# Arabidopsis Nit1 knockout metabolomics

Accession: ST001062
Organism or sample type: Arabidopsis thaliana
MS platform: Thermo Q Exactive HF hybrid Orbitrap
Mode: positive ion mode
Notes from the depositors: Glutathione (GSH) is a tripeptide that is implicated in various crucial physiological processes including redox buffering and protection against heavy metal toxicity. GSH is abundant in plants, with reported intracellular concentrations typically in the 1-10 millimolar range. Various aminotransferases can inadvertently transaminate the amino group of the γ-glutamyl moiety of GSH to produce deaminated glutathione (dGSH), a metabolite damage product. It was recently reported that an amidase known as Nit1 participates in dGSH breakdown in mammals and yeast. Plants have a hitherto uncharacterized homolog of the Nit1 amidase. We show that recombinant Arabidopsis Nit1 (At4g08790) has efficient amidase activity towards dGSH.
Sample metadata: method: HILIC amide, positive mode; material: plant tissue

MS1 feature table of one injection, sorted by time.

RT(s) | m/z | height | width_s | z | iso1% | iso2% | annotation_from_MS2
371 | 254.1171 | 1.7e7 | 2 | - | - | - |
371 | 271.1324 | 1.3e7 | 2 | 1 | 10 | - |
371 | 240.1014 | 1.2e7 | 2 | 1 | 7 | 4 |
372 | 227.1061 | 1.4e8 | 3 | 1 | 7 | 5 |
373 | 97.7795 | 2.0e7 | 6 | - | - | - |
374 | 391.1205 | 2.5e9 | 5 | 1 | 14 | 8 |
374 | 586.1772 | 1.0e8 | 5 | 1 | 23 | 14 |
374 | 97.7780 | 2.5e7 | 4 | - | - | - |
374 | 97.7800 | 1.8e7 | 4 | - | - | - |
374 | 197.0632 | 1.6e7 | 6 | - | - | - |
375 | 196.0639 | 3.6e9 | 7 | 1 | 6 | 4 |
375 | 213.0905 | 6.6e7 | 7 | - | - | - |
375 | 100.0757 | 1.4e7 | 4 | 1 | 5 | - |
377 | 100.0757 | 1.2e7 | 3 | - | - | - |
380 | 525.1754 | 4.8e7 | 3 | 1 | 22 | 4 |
380 | 330.1186 | 1.9e7 | 3 | 1 | 12 | 2 | C14H20NO8+
380 | 214.0898 | 1.2e8 | 17 | - | - | - |
380 | 100.0758 | 8.9e6 | 5 | - | - | - |
381 | 254.1171 | 1.1e7 | 10 | 1 | 10 | - |
382 | 88.0758 | 8.9e6 | 6 | 1 | 6 | - |
384 | 310.1652 | 2.4e7 | 3 | 2 | 35 | - |
384 | 429.0766 | 8.7e6 | 11 | 1 | 15 | - |
384 | 100.0758 | 8.4e6 | 10 | - | - | - |
385 | 352.1606 | 1.1e7 | 3 | 1 | 14 | 2 | C14H26NO9+
386 | 353.1347 | 3.2e7 | 2 | 1 | 17 | 2 | C16H21N2O7+
386 | 234.0199 | 2.1e7 | 8 | 1 | 5 | 8 |
386 | 271.1325 | 1.7e7 | 5 | 1 | 10 | 5 |
386 | 240.1015 | 1.5e7 | 9 | 1 | 8 | 5 |
388 | 241.1219 | 3.0e7 | 15 | 1 | 8 | 4 |
390 | 254.1613 | 7.6e7 | 3 | 1 | 12 | 1 | C11H20N5O2+
390 | 449.2181 | 1.4e7 | 3 | 1 | 20 | 3 |
393 | 398.1926 | 2.2e7 | 2 | 1 | 21 | 3 |
393 | 353.1347 | 1.3e8 | 3 | 1 | 17 | 2 | C16H21N2O7+
393 | 207.0654 | 1.4e7 | 3 | 1 | 12 | - | C11H11O4+
393 | 90.0915 | 1.5e7 | 2 | 1 | 5 | - | C4H12NO+
394 | 414.1619 | 1.6e8 | 2 | 1 | 20 | 7 |
394 | 252.1089 | 1.1e8 | 2 | 1 | 9 | 9 |
394 | 164.0741 | 2.7e7 | 3 | 1 | 6 | 5 |
394 | 511.1454 | 1.1e7 | 2 | 1 | 21 | 11 |
396 | 215.0933 | 1.1e7 | 5 | 1 | 4 | - |
396 | 231.1165 | 1.0e7 | 5 | - | - | - |
399 | 178.0898 | 1.4e7 | 3 | 1 | 8 | 5 | C7H16NO2S+
399 | 194.0849 | 4.4e7 | 2 | 1 | 6 | 3 |
399 | 146.0602 | 9.5e6 | 2 | 1 | 10 | 7 | C9H8NO+
399 | 130.0500 | 8.4e6 | 6 | 1 | 5 | 4 |
400 | 364.1241 | 7.2e7 | 2 | 1 | 15 | 3 | C14H22NO10+
400 | 241.1218 | 2.7e7 | 2 | 1 | 7 | 5 |
400 | 392.1554 | 2.0e7 | 2 | 1 | 20 | - |
400 | 332.1343 | 8.5e6 | 2 | 1 | 16 | - | C14H22NO8+
400 | 229.1548 | 8.2e8 | 3 | 1 | 12 | 1 | C11H21N2O3+
400 | 212.1283 | 9.9e6 | 3 | 1 | 8 | - |
403 | 143.0817 | 2.2e8 | 3 | 1 | 7 | - | C6H11N2O2+
404 | 203.2233 | 6.0e7 | 6 | 1 | 10 | 1 |
404 | 146.1653 | 1.7e7 | 9 | 1 | 8 | - | spermidine, C7H19N3 [M+H]+
404 | 131.1180 | 5.9e7 | 3 | 1 | 0 | - | C6H14N2O [M+H]+
404 | 114.0915 | 1.1e7 | 3 | 1 | 7 | - |
405 | 205.0974 | 1.1e7 | 3 | 1 | 11 | - | C11H13N2O2+
405 | 120.0809 | 2.4e7 | 3 | 1 | 9 | - | C8H10N+
406 | 166.0864 | 8.8e7 | 3 | 1 | 10 | - | C9H12NO2+
406 | 241.9982 | 1.3e7 | 3 | 1 | 9 | 14 |
408 | 337.0722 | 2.0e7 | 3 | 1 | 12 | 10 |
413 | 132.1020 | 1.7e7 | 3 | 1 | 7 | - |
416 | 290.8475 | 1.2e8 | 9 | 1 | 3 | 29 |
416 | 374.8090 | 1.8e7 | 8 | 1 | 5 | 37 |
416 | 458.7704 | 1.7e7 | 7 | - | - | - |
416 | 542.7319 | 1.2e7 | 6 | - | - | - |
417 | 206.8861 | 8.8e7 | 9 | 1 | 2 | 22 |
417 | 124.9227 | 3.7e7 | 10 | 1 | 1 | 4 |
418 | 122.9246 | 2.4e8 | 9 | - | - | - |
418 | 252.0457 | 1.9e7 | 13 | 1 | 10 | 8 |
420 | 127.1427 | 1.7e8 | 1 | - | - | - |
420 | 118.0863 | 1.4e8 | 1 | 1 | 9 | 1 |
420 | 156.0422 | 6.1e7 | 2 | 1 | 6 | 7 |
420 | 207.1421 | 3.4e7 | 3 | 1 | 10 | 1 |
420 | 150.0948 | 2.0e7 | 1 | 1 | 6 | 4 | C6H16NOS+
421 | 118.0863 | 2.2e8 | 2 | 1 | 5 | - |
421 | 165.0988 | 8.8e7 | 4 | 1 | 5 | 8 |
422 | 127.1428 | 3.8e8 | 2 | 1 | 5 | - |
424 | 132.1020 | 7.7e7 | 3 | 1 | 0 | - |
424 | 86.0965 | 2.0e7 | 3 | 1 | 7 | - | C5H12N+
427 | 354.1188 | 1.0e7 | 2 | 1 | 16 | 3 | C16H20NO8+
427 | 62.0603 | 1.6e7 | 3 | 1 | 2 | - |
427 | 321.0950 | 8.9e6 | 3 | 1 | 12 | 5 |
428 | 62.0603 | 1.6e7 | 3 | 1 | 2 | - |
428 | 229.1550 | 1.4e7 | 5 | 1 | 11 | 1 |
431 | 263.0531 | 9.1e6 | 3 | 1 | 9 | 7 |
431 | 363.0957 | 1.4e7 | 2 | 1 | 16 | 6 |
435 | 321.0950 | 5.2e7 | 3 | 1 | 12 | 6 |
436 | 138.0550 | 3.6e7 | 3 | 1 | 8 | - | C7H8NO2+
437 | 72.0809 | 2.3e7 | 2 | 1 | 5 | - |
437 | 150.0585 | 1.7e7 | 3 | 1 | 5 | 4 | Methionine, C5H11NO2S [M+H]+
437 | 174.0352 | 8.7e6 | 3 | 1 | 5 | 5 |
437 | 176.0110 | 8.5e6 | 3 | 1 | 6 | 6 |
438 | 136.0792 | 5.2e8 | 3 | 1 | 0 | 5 | C5H14NOS+
438 | 119.0527 | 6.3e7 | 3 | 1 | 5 | 4 | C5H11OS+
438 | 137.0824 | 2.8e7 | 3 | 1 | 2 | 4 |
438 | 101.0421 | 1.5e7 | 2 | 1 | 5 | 5 |
439 | 72.0809 | 2.2e7 | 2 | 1 | 5 | - |
439 | 101.0422 | 9.3e6 | 2 | 1 | 8 | 8 |
439 | 304.0797 | 9.4e6 | 3 | 1 | 10 | 7 |
441 | 425.0848 | 7.3e7 | 2 | 1 | 17 | 6 |
441 | 404.1556 | 2.3e7 | 2 | 1 | 18 | 3 |
441 | 86.0601 | 1.8e7 | 3 | 1 | 5 | - |
441 | 103.0867 | 1.7e7 | 3 | 1 | 4 | - |
443 | 146.0636 | 8.7e6 | 3 | - | - | - | C6H12NOS+
443 | 159.0766 | 1.9e7 | 3 | - | - | - | C6H11N2O3+
444 | 122.0636 | 7.2e7 | 2 | 1 | 4 | 5 | C4H12NOS+
444 | 105.0370 | 4.0e7 | 3 | 1 | 4 | 4 | C4H9OS+
446 | 312.1306 | 1.7e7 | 3 | 1 | 12 | 1 | C12H18N5O5+
446 | 219.0268 | 1.1e8 | 8 | 1 | 7 | 8 |
446 | 203.0528 | 7.7e7 | 8 | 1 | 7 | 1 |
447 | 162.0762 | 1.5e7 | 3 | 1 | 7 | - | Glutamic acid gamma methyl ester, C6H11NO4 [M+H]+
448 | 89.0711 | 1.2e7 | 2 | 1 | 3 | - |
449 | 307.0793 | 3.3e7 | 3 | 1 | 12 | 6 |
449 | 291.1054 | 1.7e7 | 4 | 1 | 10 | - |
449 | 335.0743 | 3.7e7 | 3 | 1 | 12 | 6 |
449 | 319.1004 | 1.3e7 | 4 | 1 | 12 | 3 |
450 | 146.0925 | 2.7e8 | 2 | 1 | 6 | 1 | 4-guanidinobutanoic acid, C5H11N3O2 [M+H]+
450 | 241.1549 | 2.5e7 | 13 | 1 | 12 | 1 | C12H21N2O3+
451 | 372.1150 | 2.8e7 | 3 | 1 | 15 | 8 | C13H26NO7S2+
451 | 210.0620 | 2.7e7 | 3 | 1 | 7 | - |
451 | 195.0689 | 1.1e7 | 8 | 1 | 7 | 4 |
452 | 280.1759 | 4.6e7 | 3 | 1 | 13 | 2 | C12H26NO6+
452 | 302.1351 | 3.5e7 | 2 | 1 | 12 | 1 | C12H20N3O6+
452 | 132.1133 | 8.7e7 | 2 | 1 | 5 | - |
452 | 115.0868 | 3.0e7 | 2 | 1 | 6 | - | C5H11N2O+
454 | 250.0149 | 8.7e6 | 2 | - | - | - |
454 | 118.0863 | 5.7e7 | 3 | 1 | 5 | - |
454 | 72.0809 | 1.2e7 | 3 | 1 | 4 | - |
456 | 460.0381 | 2.1e7 | 5 | - | - | - |
456 | 380.0812 | 1.2e7 | 5 | 1 | 14 | 9 | C12H23NNaO7S2+
456 | 187.1135 | 9.5e6 | 3 | 1 | 8 | - |
457 | 482.0202 | 4.5e7 | 5 | 1 | 15 | 11 |
457 | 104.0707 | 1.2e7 | 4 | - | - | - | C4H10NO2+
458 | 155.1741 | 2.0e8 | 5 | 1 | 6 | - |
458 | 196.0463 | 4.4e7 | 6 | 1 | 5 | - | C6H14NO2S2+
458 | 358.0993 | 3.5e7 | 6 | 1 | 13 | 7 |
458 | 438.0562 | 1.9e7 | 6 | 1 | 16 | 12 | Glucoraphanin, C12H23NO10S3 [M+H]+
458 | 455.0827 | 1.6e7 | 6 | 1 | 14 | 13 | Glucoraphanin, C12H23NO10S3 [M+NH4]+
458 | 229.0856 | 1.1e7 | 6 | 1 | 8 | 6 |
458 | 212.0590 | 1.2e8 | 6 | 1 | 6 | 4 |
458 | 116.0707 | 3.6e8 | 5 | 1 | 0 | - |
458 | 117.0740 | 2.0e7 | 5 | 1 | 2 | - |
458 | 104.0707 | 1.7e7 | 3 | 1 | 4 | - |
459 | 165.1315 | 1.2e8 | 5 | 1 | 7 | 1 |
459 | 70.0653 | 1.3e7 | 5 | 1 | 6 | - |
459 | 234.0409 | 1.1e8 | 4 | 1 | 6 | 1 |
459 | 203.0528 | 2.8e7 | 7 | - | - | - |
459 | 327.1224 | 2.0e7 | 3 | 1 | 15 | 5 |
459 | 308.1220 | 8.5e6 | 3 | 1 | 14 | - | C12H19N3NaO5+
459 | 532.1677 | 1.2e7 | 3 | 1 | 19 | 5 |
460 | 321.1160 | 1.6e8 | 4 | 1 | 12 | 2 |
461 | 153.1585 | 7.1e8 | 2 | 1 | 7 | - |
461 | 233.0634 | 5.8e7 | 2 | 1 | 8 | 1 |
461 | 152.1524 | 2.0e7 | 2 | - | - | - |
461 | 88.0758 | 1.8e7 | 5 | 1 | 5 | - |
461 | 337.0899 | 1.2e7 | 4 | 1 | 11 | 6 |
461 | 277.0897 | 3.4e7 | 3 | 1 | 9 | 2 |
461 | 469.1821 | 2.6e7 | 2 | 1 | 25 | 6 |
461 | 491.1641 | 1.5e7 | 2 | 1 | 24 | - | C21H28N2NaO10+
461 | 160.0969 | 1.2e7 | 5 | 1 | 7 | - | C7H14NO3+
461 | 227.1392 | 9.4e6 | 4 | 1 | 13 | - | C11H19N2O3+
462 | 146.0636 | 3.3e7 | 7 | - | - | - | C6H12NOS+
462 | 256.0818 | 2.0e7 | 2 | 1 | 11 | 1 |
462 | 407.0986 | 1.9e7 | 2 | 1 | 15 | - |
462 | 293.0636 | 1.4e7 | 3 | 1 | 11 | 6 |
462 | 385.1168 | 1.4e7 | 2 | 1 | 17 | 3 | C14H25O10S+
462 | 423.0725 | 9.7e6 | 2 | 1 | 17 | - |
462 | 88.0758 | 1.8e7 | 3 | 1 | 5 | - |
462 | 203.1028 | 1.5e7 | 2 | 1 | 9 | - | C8H15N2O4+
462 | 228.1080 | 8.5e6 | 3 | 1 | 8 | 1 | C7H18NO7+
463 | 384.1154 | 1.1e7 | 2 | - | - | - | S-N6-succinyladenosine, C14H17N5O8 [M+H]+
463 | 249.0373 | 8.4e6 | 4 | 1 | 6 | 6 |
463 | 134.0813 | 3.9e7 | 4 | 1 | 5 | 1 | C5H12NO3+
463 | 135.0475 | 1.3e7 | 2 | 1 | 5 | 4 |
463 | 325.1398 | 9.6e6 | 2 | 1 | 17 | 3 | C15H21N2O6+
464 | 116.0707 | 1.4e7 | 2 | - | - | - | C5H10NO2+
466 | 229.0322 | 1.3e7 | 3 | 1 | 8 | - | C7H10NaO7+
466 | 352.1477 | 1.1e7 | 2 | 1 | 11 | 9 |
466 | 245.0061 | 1.0e7 | 3 | 1 | 8 | 7 |
468 | 127.0503 | 3.4e7 | 3 | 1 | 5 | - |
468 | 122.0813 | 2.8e7 | 2 | 1 | 5 | - |
469 | 220.1182 | 1.0e7 | 2 | 1 | 9 | - | C9H18NO5+
470 | 270.0975 | 1.1e8 | 3 | 1 | 13 | 1 | C12H16NO6+
471 | 124.0395 | 5.2e7 | 3 | 1 | 6 | - |
471 | 256.0818 | 1.5e8 | 3 | 1 | 11 | 1 |
472 | 146.0636 | 3.5e7 | 11 | - | - | - | C6H12NOS+
472 | 292.1329 | 1.0e7 | 3 | 1 | 12 | 4 | C11H22N3O4S+
473 | 244.1658 | 7.3e7 | 3 | 1 | 12 | 1 | C11H22N3O3+
473 | 431.1852 | 1.0e7 | 5 | 1 | 20 | 2 |
474 | 200.1032 | 8.8e6 | 2 | 1 | 9 | 1 | C8H14N3O3+
474 | 314.1826 | 4.8e7 | 2 | 1 | 14 | 1 | C13H24N5O4+
474 | 233.0635 | 1.8e7 | 4 | 1 | 7 | - |
474 | 242.1866 | 1.5e7 | 3 | 1 | 12 | 3 | C12H24N3O2+
474 | 220.1182 | 1.1e7 | 2 | 1 | 9 | - | C9H18NO5+
475 | 161.0921 | 3.1e7 | 1 | - | - | - | C6H13N2O3+
476 | 146.0635 | 3.4e7 | 3 | - | - | - | C6H12NOS+
476 | 161.0922 | 1.3e8 | 3 | 1 | 6 | 1 | C6H13N2O3+
476 | 144.0657 | 1.4e7 | 6 | - | - | - | C6H10NO3+
477 | 135.0957 | 3.3e8 | 3 | 1 | 4 | - |
477 | 90.0551 | 1.2e8 | 1 | 1 | 8 | 1 |
477 | 189.1236 | 1.2e7 | 4 | 1 | 9 | - |
477 | 227.1141 | 1.2e7 | 3 | 1 | 9 | - | C9H15N4O3+
478 | 252.1445 | 1.8e7 | 3 | 1 | 11 | 1 | C10H22NO6+
479 | 90.0551 | 3.3e8 | 4 | 1 | 0 | - |
479 | 132.0657 | 7.8e7 | 3 | 1 | 5 | 1 |
479 | 93.0739 | 4.3e7 | 3 | 1 | 3 | - |
479 | 217.1298 | 6.1e7 | 3 | 1 | 9 | - |
480 | 91.0584 | 1.2e7 | 4 | - | - | - |
480 | 198.0876 | 9.0e6 | 3 | 1 | 10 | 5 |
481 | 293.1347 | 1.6e7 | 5 | 1 | 11 | 13 | C11H21N2O7+
481 | 194.1026 | 1.1e7 | 6 | 1 | 8 | - |
481 | 176.0920 | 8.5e6 | 6 | 1 | 8 | - | C7H14NO4+
482 | 275.1241 | 8.8e6 | 2 | 1 | 11 | - | C11H19N2O6+
483 | 161.0922 | 6.6e7 | 3 | - | - | - |
483 | 146.0636 | 3.8e7 | 3 | - | - | - | C6H12NOS+
483 | 148.0970 | 2.1e7 | 3 | 1 | 7 | - |
483 | 307.1004 | 1.8e7 | 4 | 1 | 11 | 2 |
483 | 323.0744 | 9.9e6 | 3 | 1 | 10 | 8 |
483 | 305.1460 | 1.2e7 | 4 | 1 | 12 | 2 |
484 | 356.0772 | 9.0e6 | 3 | 1 | 11 | 12 | C11H22N3O4S3+
485 | 130.0500 | 1.7e7 | 3 | 1 | 5 | - | C5H8NO3+
485 | 191.1028 | 5.4e7 | 3 | 1 | 8 | 1 |
485 | 192.0691 | 1.3e7 | 3 | - | - | - |
486 | 129.0659 | 1.6e8 | 3 | 1 | 0 | - | C5H9N2O2+
486 | 130.0693 | 9.1e6 | 3 | 1 | 2 | - |
487 | 175.1079 | 4.8e8 | 3 | 1 | 8 | - |
488 | 120.0657 | 2.2e8 | 5 | 1 | 5 | 1 | C4H10NO3+
488 | 206.1026 | 4.1e7 | 5 | 1 | 9 | 79 | C8H16NO5+
488 | 102.0551 | 3.5e7 | 5 | 1 | 4 | - |
488 | 74.0601 | 1.7e7 | 2 | 1 | 4 | - |
489 | 210.0764 | 3.5e7 | 3 | 1 | 12 | - |
490 | 221.0958 | 1.8e7 | 3 | 1 | 9 | 5 | C8H17N2O3S+
490 | 74.0602 | 1.4e7 | 4 | - | - | - |
490 | 203.1142 | 7.7e7 | 4 | 1 | 8 | 21 | C7H15N4O3+
491 | 146.0636 | 3.4e7 | 4 | - | - | - | C6H12NOS+
491 | 233.1135 | 2.7e7 | 3 | 1 | 10 | - |
491 | 244.0948 | 1.2e7 | 3 | 1 | 6 | - |
493 | 134.0813 | 8.1e7 | 3 | 1 | 6 | 1 |
495 | 76.0394 | 8.6e6 | 1 | - | - | - |
496 | 256.0818 | 3.4e8 | 5 | 1 | 12 | 2 |
496 | 124.0395 | 7.9e7 | 4 | 1 | 6 | - |
496 | 331.1504 | 1.2e7 | 3 | 1 | 14 | - | C14H23N2O7+
496 | 245.1611 | 1.1e7 | 5 | 1 | 10 | - | C10H21N4O3+
497 | 175.1079 | 3.9e8 | 4 | 1 | 7 | 1 |
497 | 76.0394 | 8.1e7 | 3 | 1 | 2 | 1 |
497 | 142.0977 | 6.7e7 | 3 | 1 | 7 | - |
497 | 157.0973 | 1.6e7 | 4 | 1 | 7 | - | C7H13N2O2+
497 | 115.0868 | 1.3e7 | 4 | 1 | 5 | - | C5H11N2O+
497 | 158.0813 | 1.1e7 | 4 | 1 | 7 | - |
497 | 146.0636 | 3.3e7 | 5 | - | - | - | C6H12NOS+
498 | 305.1348 | 6.0e7 | 3 | 1 | 13 | 1 | C12H21N2O7+
498 | 365.1059 | 1.9e7 | 7 | 1 | 13 | - |
498 | 381.0798 | 1.1e7 | 7 | 1 | 13 | - |
499 | 247.1291 | 2.2e7 | 3 | 1 | 13 | 1 |
499 | 418.1560 | 4.7e7 | 3 | 1 | 17 | 4 | C14H28NO13+
499 | 360.1504 | 1.6e8 | 5 | 1 | 13 | 3 |
499 | 325.1133 | 2.0e7 | 4 | 1 | 14 | 2 |
499 | 127.0391 | 1.7e7 | 4 | 1 | 6 | - |
499 | 145.0497 | 1.6e7 | 3 | 1 | 6 | - |
499 | 97.0286 | 1.4e7 | 3 | 1 | 5 | - | C5H5O2+
499 | 85.0285 | 1.3e7 | 2 | 1 | 4 | - |
499 | 180.0869 | 9.4e6 | 6 | 1 | 6 | - |
501 | 292.1329 | 2.2e7 | 3 | 1 | 14 | 4 |
501 | 194.0848 | 1.5e8 | 2 | 1 | 8 | 4 |
501 | 162.0762 | 3.9e7 | 3 | 1 | 7 | 1 |
501 | 146.0635 | 3.3e7 | 8 | - | - | - | C6H12NOS+
501 | 226.0713 | 2.1e7 | 3 | 1 | 10 | - | C10H12NO5+
501 | 568.1880 | 1.2e7 | 3 | 1 | 25 | 6 | C22H34NO16+
503 | 256.1294 | 1.3e8 | 3 | 1 | 12 | 1 | C11H18N3O4+
504 | 244.1295 | 1.2e7 | 3 | 1 | 10 | - | C10H18N3O4+
505 | 191.1028 | 3.5e8 | 3 | 1 | 8 | 1 | C7H15N2O4+
505 | 174.0763 | 1.5e7 | 3 | 1 | 7 | - | C7H12NO4+
506 | 166.0534 | 1.2e7 | 3 | 1 | 4 | 4 | Methionine sulfoxide, C5H11NO3S [M+H]+
506 | 198.0892 | 9.6e6 | 5 | 1 | 7 | - |
506 | 147.0764 | 5.8e7 | 1 | - | - | - |
506 | 145.1449 | 3.9e8 | 3 | 1 | 0 | - | C6H17N4+
506 | 146.1482 | 2.4e7 | 3 | 1 | 3 | - |
506 | 205.1185 | 1.4e7 | 3 | 1 | 8 | - | C8H17N2O4+
507 | 101.0711 | 9.2e6 | 2 | - | - | - |
508 | 156.1496 | 1.3e7 | 2 | 1 | 11 | - | C8H18N3+
509 | 258.1103 | 2.4e9 | 5 | 1 | 9 | 1 |
509 | 515.2134 | 7.0e7 | 3 | 1 | 20 | 4 | C16H41N2O12P2+
509 | 64.5261 | 2.4e7 | 5 | - | - | - |
509 | 104.1071 | 2.1e7 | 5 | 1 | 6 | - | C5H14NO+
509 | 64.5272 | 1.7e7 | 5 | - | - | - |
509 | 147.0765 | 2.1e9 | 2 | - | - | - |
509 | 101.0711 | 1.9e7 | 2 | - | - | - |
510 | 130.0500 | 1.1e9 | 5 | 1 | 6 | 1 |
510 | 148.0739 | 1.9e7 | 5 | 1 | 5 | - |
510 | 148.0797 | 1.5e8 | 5 | 1 | 10 | - |
510 | 84.0445 | 1.1e8 | 5 | 1 | 6 | - |
510 | 152.1079 | 2.0e7 | 5 | - | - | - |
511 | 147.0699 | 1.4e7 | 5 | - | - | - |
511 | 147.0810 | 2.6e7 | 4 | - | - | - |
511 | 147.0849 | 1.2e7 | 3 | - | - | - |
512 | 61.0399 | 1.4e7 | 2 | - | - | - |
513 | 106.0500 | 1.6e8 | 2 | 1 | 3 | 1 | C3H7NO3 [M+H]+
513 | 177.0620 | 1.2e8 | 3 | 1 | 4 | 1 | C4H8N4O4 [M+H]+
513 | 131.0533 | 3.1e7 | 4 | - | - | - |
513 | 134.0561 | 1.8e7 | 2 | 1 | 2 | - |
514 | 101.0711 | 1.0e7 | 3 | - | - | - |
514 | 279.1191 | 1.7e7 | 4 | 1 | 14 | - | C10H19N2O7+
514 | 60.0447 | 1.2e7 | 3 | 1 | 2 | - |
514 | 88.0394 | 9.5e6 | 8 | - | - | - |
515 | 198.0892 | 2.9e7 | 5 | 1 | 7 | - |
515 | 146.0637 | 2.7e7 | 3 | - | - | - | C6H12NOS+
516 | 231.1455 | 1.1e7 | 3 | 1 | 12 | - |
517 | 133.0608 | 1.4e9 | 2 | - | - | - |
518 | 265.1146 | 1.1e7 | 3 | - | - | - |
518 | 133.0608 | 1.7e9 | 2 | 1 | 4 | 1 |
518 | 87.0554 | 9.1e7 | 3 | 1 | 3 | - |
518 | 116.0344 | 7.1e7 | 4 | 1 | 5 | - | C4H6NO3+
518 | 134.0580 | 1.2e7 | 3 | - | - | - |
518 | 74.0237 | 9.5e6 | 3 | - | - | - |
519 | 148.0604 | 4.9e8 | 1 | - | - | - |
519 | 499.1354 | 9.7e6 | 2 | 1 | 18 | 9 | C17H31N4O7S3+
520 | 84.0445 | 9.2e7 | 2 | 1 | 6 | - |
520 | 102.0551 | 5.5e7 | 2 | 1 | 5 | - |
520 | 151.0793 | 4.2e7 | 2 | 1 | 7 | - |
521 | 148.0605 | 1.7e9 | 3 | 1 | 6 | 1 |
521 | 130.0501 | 3.5e8 | 4 | 1 | 0 | - |
521 | 131.0534 | 1.8e7 | 4 | - | - | - |
521 | 286.0925 | 5.1e7 | 3 | 1 | 14 | 2 | C12H16NO7+
521 | 162.0762 | 8.5e6 | 6 | - | - | - | C6H12NO4+
522 | 159.0766 | 2.3e8 | 4 | 1 | 7 | - | C6H11N2O3+
522 | 146.0636 | 2.6e7 | 8 | - | - | - | C6H12NOS+
522 | 113.0710 | 1.7e7 | 1 | - | - | - | C5H9N2O+
522 | 131.1292 | 1.1e7 | 3 | - | - | - |
523 | 176.1031 | 5.9e8 | 4 | 1 | 7 | 1 |
523 | 202.1916 | 3.9e7 | 2 | 1 | 10 | - |
523 | 351.1991 | 2.1e7 | 3 | 1 | 13 | - | C12H27N6O6+
525 | 291.1302 | 1.2e7 | 3 | 1 | 10 | - | C10H19N4O6+
525 | 188.1759 | 2.3e8 | 3 | 1 | 10 | - | N1-Acetylspermidine, C9H21N3O [M+H]+
525 | 84.0445 | 1.1e7 | 3 | - | - | - |
525 | 100.0758 | 9.6e6 | 8 | 1 | 6 | - |
526 | 216.0634 | 2.0e7 | 3 | 1 | 5 | - |
526 | 170.0926 | 4.2e7 | 4 | 1 | 7 | - |
526 | 217.1550 | 1.8e7 | 3 | 1 | 11 | - | C10H21N2O3+
527 | 203.1505 | 9.1e7 | 2 | 1 | 9 | - | C8H19N4O2+
529 | 485.1198 | 5.1e7 | 2 | 1 | 18 | 11 |
529 | 615.2420 | 9.8e6 | 2 | 1 | 24 | - |
529 | 131.1292 | 4.0e9 | 4 | 1 | 0 | - |
529 | 114.1027 | 2.8e8 | 6 | 1 | 6 | - |
529 | 132.1323 | 2.3e8 | 6 | 1 | 2 | - |
529 | 132.1263 | 5.7e7 | 6 | 1 | 5 | - |
529 | 178.0357 | 1.8e7 | 3 | 1 | 8 | 8 |
529 | 60.0559 | 1.0e7 | 5 | - | - | - |
530 | 72.0809 | 2.7e7 | 5 | 1 | 5 | - |
533 | 203.1506 | 1.2e8 | 7 | 1 | 7 | - | C8H19N4O2+
533 | 324.2471 | 2.0e7 | 6 | 1 | 11 | - |
533 | 131.1244 | 1.5e7 | 2 | - | - | - |
534 | 131.1360 | 1.1e7 | 2 | - | - | - |
537 | 471.1043 | 1.0e7 | 3 | 1 | 19 | 11 |
537 | 219.0978 | 1.6e7 | 4 | 1 | 9 | - | C8H15N2O5+
538 | 308.0915 | 9.0e7 | 4 | 1 | 11 | 4 |
538 | 174.1603 | 1.1e7 | 3 | 1 | 8 | - | C8H20N3O+
539 | 147.0765 | 1.4e7 | 5 | - | - | - |
539 | 219.1706 | 1.1e7 | 5 | 1 | 10 | - | C10H23N2O3+
539 | 205.0822 | 9.4e6 | 5 | 1 | 7 | - |
540 | 146.0636 | 2.9e7 | 34 | - | - | - | C6H12NOS+
540 | 258.1452 | 1.2e7 | 3 | 1 | 13 | - |
540 | 193.1317 | 2.4e7 | 5 | 2 | 18 | - |
541 | 244.0930 | 1.2e8 | 3 | 1 | 10 | 1 |
543 | 188.1758 | 1.1e8 | 4 | 1 | 10 | - | N8-Acetylspermidine, C9H21N3O [M+H]+
544 | 134.0448 | 2.4e8 | 1 | 1 | 7 | 1 | C4H7NO4 [M+H]+
544 | 88.0394 | 2.1e7 | 1 | 1 | 5 | - |
544 | 367.1397 | 1.4e8 | 4 | 1 | 11 | 2 | C10H29N2O8P2+
544 | 137.0638 | 4.8e7 | 3 | 1 | 4 | 1 |
545 | 184.0735 | 1.7e9 | 4 | 1 | 5 | 1 | C5H15NO4P+
545 | 134.0449 | 3.6e8 | 2 | 1 | 5 | 1 | C4H7NO4 [M+H]+
545 | 74.0237 | 8.8e6 | 3 | 1 | 5 | - |
545 | 179.1286 | 2.7e7 | 4 | 2 | 21 | - |
545 | 116.0343 | 2.2e7 | 3 | 1 | 6 | - | C4H6NO3+
546 | 314.1954 | 4.3e7 | 2 | 1 | 10 | - |
546 | 357.2500 | 3.1e7 | 3 | 1 | 19 | 1 |
546 | 132.1263 | 1.2e7 | 2 | - | - | - |
546 | 131.1293 | 8.3e8 | 3 | 1 | 0 | - | C5H15N4+
546 | 114.1027 | 5.4e7 | 3 | 1 | 4 | - |
546 | 132.1325 | 4.5e7 | 3 | 1 | 2 | - |
547 | 309.1295 | 3.3e8 | 5 | 1 | 12 | 2 | C11H21N2O8+
547 | 291.1190 | 1.4e7 | 4 | 1 | 11 | - |
548 | 175.1443 | 2.2e8 | 2 | 1 | 9 | - | C8H19N2O2+
548 | 238.0382 | 1.7e7 | 4 | 1 | 9 | 5 |
549 | 189.1353 | 2.3e8 | 2 | 1 | 8 | - | Targinine, C7H16N4O2 [M+H]+
549 | 300.1194 | 1.4e7 | 4 | 1 | 12 | - | C12H18N3O6+
550 | 130.0864 | 9.2e6 | 2 | 1 | 5 | - | C6H12NO2+
550 | 189.1597 | 8.5e8 | 3 | 1 | 10 | - | C9H21N2O2+
551 | 174.0763 | 6.9e7 | 3 | 1 | 8 | 1 | C7H12NO4+
551 | 295.1140 | 5.9e7 | 9 | 1 | 10 | 2 | C10H19N2O8+
551 | 123.5943 | 1.4e7 | 2 | - | - | - |
551 | 276.1193 | 1.4e7 | 2 | 1 | 10 | - | C10H18N3O6+
551 | 128.0707 | 1.0e7 | 2 | 1 | 6 | - | C6H10NO2+
552 | 246.1815 | 7.9e7 | 2 | 1 | 13 | 1 | C11H24N3O3+
552 | 268.1030 | 1.8e7 | 7 | 1 | 9 | 2 | C9H18NO8+
552 | 177.0872 | 9.2e6 | 5 | 1 | 7 | - |
552 | 277.1033 | 8.7e6 | 9 | 1 | 10 | - | C10H17N2O7+
552 | 123.5944 | 9.1e6 | 1 | - | - | - |
553 | 261.1449 | 2.0e7 | 3 | 1 | 12 | 1 | C11H21N2O5+
554 | 161.1285 | 2.6e7 | 1 | 1 | 14 | - | N-Methyllysine, C7H16N2O2 [M+H]+
